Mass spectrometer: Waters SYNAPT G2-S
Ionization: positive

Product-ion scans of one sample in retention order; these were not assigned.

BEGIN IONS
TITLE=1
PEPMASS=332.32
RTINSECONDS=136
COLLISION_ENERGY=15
58.06 4
75.24 3
85.21 3
86.43 3
89.80 3
91.05 20
92.59 3
94.98 3
115.71 5
119.08 3
138.95 7
140.96 4
146.37 3
164.96 3
178.98 3
208.00 4
233.02 3
240.26 65
240.63 3
241.27 7
242.27 4
244.12 3
268.83 3
314.16 3
315.79 3
321.82 3
330.79 3
332.32 100
END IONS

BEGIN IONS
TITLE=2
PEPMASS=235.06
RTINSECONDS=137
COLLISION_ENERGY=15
61.50 80
65.06 92
67.87 34
73.99 31
89.08 41
98.12 32
135.07 29
136.73 31
145.01 29
148.97 54
149.06 29
185.13 23
199.01 26
215.11 26
215.94 41
225.28 34
227.09 37
227.44 84
230.75 31
235.05 45
235.06 100
END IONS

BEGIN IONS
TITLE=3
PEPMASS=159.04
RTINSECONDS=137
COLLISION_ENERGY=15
89.00 67
103.02 100
114.00 73
135.01 85
END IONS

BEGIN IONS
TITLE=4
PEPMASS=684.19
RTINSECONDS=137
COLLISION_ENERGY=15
147.06 11
149.04 6
149.04 7
207.03 29
208.03 6
221.08 45
222.08 11
266.99 33
268.99 7
281.04 30
282.05 12
295.10 6
324.98 7
341.01 100
342.01 26
342.02 18
343.01 19
355.06 42
356.06 12
357.06 11
400.98 17
429.07 11
429.08 49
430.08 41
431.07 9
490.04 6
684.18 8
684.19 15
END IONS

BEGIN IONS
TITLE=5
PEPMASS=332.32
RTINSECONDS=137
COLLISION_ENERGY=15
65.04 1
65.36 1
70.64 2
91.05 11
92.05 5
122.96 1
131.08 1
133.59 1
138.95 4
138.95 2
162.98 3
162.99 2
219.01 2
240.26 38
240.53 1
241.26 2
241.27 7
261.76 2
277.12 1
283.69 1
292.71 1
298.50 1
319.76 2
320.42 2
332.17 2
332.32 100
END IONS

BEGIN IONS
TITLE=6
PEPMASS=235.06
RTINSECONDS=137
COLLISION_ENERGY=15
73.04 33
78.98 32
134.74 33
152.06 22
164.97 41
165.12 30
218.05 16
221.08 18
235.06 100
235.18 40
END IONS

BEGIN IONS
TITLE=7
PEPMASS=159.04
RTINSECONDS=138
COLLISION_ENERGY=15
62.99 52
71.05 43
87.02 40
88.03 55
90.05 33
97.01 50
101.00 38
117.00 100
143.04 38
159.04 45
END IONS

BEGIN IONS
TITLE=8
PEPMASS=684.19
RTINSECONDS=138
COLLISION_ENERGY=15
73.05 6
147.06 33
207.03 46
208.03 11
221.08 26
222.08 5
266.99 18
268.00 17
268.99 9
281.05 29
324.98 18
325.97 6
326.98 4
341.01 100
342.01 49
343.01 18
344.01 5
355.07 45
356.06 5
400.98 7
429.08 79
430.08 5
430.09 6
431.08 16
447.11 4
535.67 4
684.18 7
684.20 20
END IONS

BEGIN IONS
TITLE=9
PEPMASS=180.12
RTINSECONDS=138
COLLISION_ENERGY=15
50.97 15
63.91 16
65.03 10
69.08 14
69.99 8
71.34 12
72.36 13
72.99 16
73.55 14
75.66 29
76.24 13
80.66 12
85.92 24
87.75 20
92.87 18
114.18 15
126.18 16
126.73 17
129.69 15
132.76 18
133.97 11
135.07 100
141.72 15
144.54 14
155.81 8
158.21 9
175.35 27
180.16 9
END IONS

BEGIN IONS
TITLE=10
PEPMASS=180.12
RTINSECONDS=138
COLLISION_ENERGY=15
66.27 18
77.00 13
98.97 9
105.88 14
135.07 100
136.07 23
138.21 8
165.51 27
END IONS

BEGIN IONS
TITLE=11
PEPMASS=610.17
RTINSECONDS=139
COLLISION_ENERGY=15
59.40 15
73.05 28
74.06 19
147.06 24
157.07 17
180.04 28
195.84 14
215.11 25
221.08 26
266.99 100
281.05 41
282.51 15
355.06 80
356.06 60
357.05 25
357.07 15
358.06 16
366.55 14
400.98 15
415.03 14
452.34 17
458.02 18
504.10 26
530.05 22
533.44 14
573.16 16
577.11 16
597.61 18
END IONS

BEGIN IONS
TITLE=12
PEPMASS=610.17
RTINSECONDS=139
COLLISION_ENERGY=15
80.76 14
102.51 10
149.04 17
221.08 76
221.59 14
251.03 15
265.02 11
267.00 61
267.99 12
269.98 9
281.04 12
281.05 67
282.04 11
283.04 17
355.06 100
356.06 11
356.06 26
356.07 12
357.06 26
357.06 17
365.36 10
400.97 23
401.97 13
430.74 12
489.05 13
550.26 12
599.87 17
610.17 17
END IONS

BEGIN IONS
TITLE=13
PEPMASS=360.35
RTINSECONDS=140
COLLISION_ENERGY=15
54.79 10
55.88 11
59.46 7
60.08 8
72.52 10
80.42 7
84.56 8
91.05 9
107.57 9
109.45 8
115.59 12
118.84 8
127.95 8
128.42 9
142.45 8
184.88 7
208.09 7
212.48 19
241.73 8
258.99 9
263.59 8
265.78 12
268.29 53
289.40 9
310.72 7
319.57 8
322.60 7
360.35 100
END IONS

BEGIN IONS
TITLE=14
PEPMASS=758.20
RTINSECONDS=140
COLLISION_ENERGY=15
73.05 11
147.06 26
148.07 8
149.04 12
207.03 16
221.08 31
223.08 8
266.99 22
281.05 100
282.05 36
283.05 9
326.96 7
341.01 60
342.01 11
343.00 9
355.06 21
357.06 9
400.97 8
415.03 21
416.02 13
417.02 7
429.08 27
430.08 8
503.10 11
504.10 25
505.10 7
679.26 10
758.20 28
END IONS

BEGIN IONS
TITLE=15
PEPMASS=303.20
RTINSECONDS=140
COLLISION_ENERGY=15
71.08 10
72.04 9
85.10 11
91.05 21
92.06 13
94.58 21
114.56 43
117.04 14
131.06 18
132.06 8
145.45 8
146.40 13
149.07 20
150.42 14
155.14 10
167.53 10
174.39 14
174.65 14
204.13 19
212.23 100
223.89 10
226.18 11
227.16 18
227.18 14
228.52 19
252.94 9
280.44 8
285.91 15
END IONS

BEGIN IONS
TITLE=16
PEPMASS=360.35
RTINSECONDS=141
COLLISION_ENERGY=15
91.05 17
114.12 4
115.84 3
119.08 3
129.10 7
135.07 3
147.95 3
149.36 3
158.97 3
164.94 6
181.96 3
240.16 3
258.46 8
263.02 3
268.29 32
269.29 13
271.12 4
272.39 4
276.22 3
325.75 4
336.00 5
344.02 3
360.15 4
360.31 4
360.33 3
360.36 100
END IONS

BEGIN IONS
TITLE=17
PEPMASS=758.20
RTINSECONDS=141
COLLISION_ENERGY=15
73.05 18
147.06 40
149.04 7
207.03 25
221.08 22
266.99 10
281.05 100
282.04 35
283.04 21
324.98 7
325.98 11
326.95 8
326.96 19
341.01 79
342.01 10
343.01 9
355.06 20
356.07 12
357.06 8
415.03 30
416.03 11
417.03 10
429.08 13
431.08 7
503.10 19
504.09 6
505.10 9
758.21 29
END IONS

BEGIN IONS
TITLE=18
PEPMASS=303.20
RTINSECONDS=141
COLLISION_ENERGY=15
78.66 18
85.10 32
91.05 22
92.05 30
102.04 47
117.11 27
132.04 69
143.31 21
155.13 7
155.14 34
174.10 48
191.00 22
212.22 29
212.23 100
212.25 33
213.24 20
213.25 19
227.17 16
228.18 22
243.11 16
262.14 19
268.13 50
286.01 20
289.22 40
303.17 18
303.20 15
END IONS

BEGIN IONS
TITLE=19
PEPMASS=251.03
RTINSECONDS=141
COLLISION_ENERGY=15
50.96 68
58.33 63
61.21 48
68.31 49
92.79 71
94.25 45
95.34 44
101.84 48
103.65 54
104.41 69
112.46 74
115.86 40
117.89 40
154.16 48
157.16 54
160.63 48
171.34 100
175.74 43
178.45 55
193.99 50
195.83 48
198.79 53
200.08 44
226.72 73
230.06 42
236.76 65
244.92 46
249.36 48
END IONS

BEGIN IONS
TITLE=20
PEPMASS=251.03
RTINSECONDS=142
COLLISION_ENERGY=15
52.07 53
155.15 59
156.00 35
180.47 56
182.16 39
194.97 100
212.18 37
216.09 72
218.65 28
221.05 31
235.00 37
END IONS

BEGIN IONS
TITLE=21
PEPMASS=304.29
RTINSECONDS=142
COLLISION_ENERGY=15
64.92 36
71.54 37
73.21 38
83.53 36
91.05 68
97.46 44
97.92 53
118.41 53
123.18 36
133.35 39
150.11 38
166.55 46
169.39 36
185.70 73
212.09 46
214.62 100
225.76 77
227.53 50
231.84 60
244.29 47
246.65 37
248.49 38
260.24 34
261.16 58
275.69 36
278.88 49
292.00 38
304.29 95
END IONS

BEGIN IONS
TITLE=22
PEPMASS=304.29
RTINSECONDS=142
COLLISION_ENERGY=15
51.42 13
56.45 16
56.47 14
59.06 10
73.02 10
91.05 29
102.03 21
117.98 9
126.98 8
138.95 11
151.07 15
181.00 14
184.12 12
187.92 29
188.76 12
193.03 13
199.45 9
212.23 100
214.25 17
224.68 8
225.29 17
249.07 9
261.37 13
262.08 16
272.14 9
297.14 10
300.14 41
304.30 48
END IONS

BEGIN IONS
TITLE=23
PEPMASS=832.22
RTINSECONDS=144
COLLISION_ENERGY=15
73.05 23
77.30 12
147.06 27
148.07 14
199.93 11
207.03 23
221.08 41
221.08 29
223.08 11
237.85 11
266.99 28
267.00 38
281.05 89
282.05 23
283.04 11
323.90 12
326.96 32
341.01 23
355.06 100
355.07 74
356.06 29
356.07 34
357.06 23
400.98 13
461.42 13
503.09 13
765.39 15
832.22 58
END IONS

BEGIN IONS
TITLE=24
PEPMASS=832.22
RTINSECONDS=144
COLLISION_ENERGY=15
73.04 7
93.52 5
147.06 16
207.03 9
221.08 27
235.07 7
265.01 6
266.99 7
266.99 13
268.99 9
281.05 53
282.05 16
283.05 10
302.03 5
324.98 8
325.98 7
341.01 12
342.01 6
355.06 100
356.06 12
356.06 27
357.06 11
400.98 11
416.02 6
429.08 8
503.10 18
716.72 5
832.22 20
END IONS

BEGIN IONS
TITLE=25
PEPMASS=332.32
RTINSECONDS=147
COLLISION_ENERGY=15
71.02 3
72.01 6
79.05 4
84.10 4
84.82 4
91.05 31
120.12 6
127.63 5
134.81 5
137.05 3
138.95 5
164.97 4
166.88 3
175.12 5
196.17 4
240.26 48
241.26 5
241.27 4
250.10 4
259.03 4
261.31 5
269.68 4
276.05 8
296.98 6
303.85 5
305.26 4
306.52 3
332.32 100
END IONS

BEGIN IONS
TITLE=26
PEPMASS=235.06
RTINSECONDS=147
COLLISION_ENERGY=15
57.55 100
78.98 33
101.00 93
129.09 32
133.43 22
138.95 22
155.06 22
197.43 29
220.11 84
222.18 22
233.39 24
235.06 22
END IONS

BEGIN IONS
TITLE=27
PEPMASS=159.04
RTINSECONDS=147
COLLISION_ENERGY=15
86.09 100
87.02 64
100.12 82
118.00 76
143.22 64
151.91 64
159.04 77
END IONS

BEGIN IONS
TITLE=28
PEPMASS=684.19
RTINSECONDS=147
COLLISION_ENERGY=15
73.04 11
147.06 10
207.03 16
208.03 11
212.66 9
221.08 43
221.37 18
266.98 10
266.99 27
267.66 19
326.95 18
341.01 100
342.01 36
343.95 13
355.06 35
382.82 21
400.97 11
401.97 11
413.09 15
429.07 20
429.08 35
430.08 26
431.07 42
468.88 10
552.76 23
612.60 13
684.17 10
684.19 17
END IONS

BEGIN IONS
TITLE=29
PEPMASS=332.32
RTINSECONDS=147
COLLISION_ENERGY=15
77.04 3
91.05 41
98.02 3
138.95 14
140.96 4
154.98 3
156.96 3
164.96 5
219.01 3
240.26 74
261.06 3
262.06 3
293.05 2
332.32 100
END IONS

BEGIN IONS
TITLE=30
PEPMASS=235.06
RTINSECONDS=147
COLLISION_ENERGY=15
105.07 59
111.09 100
122.95 55
212.32 55
END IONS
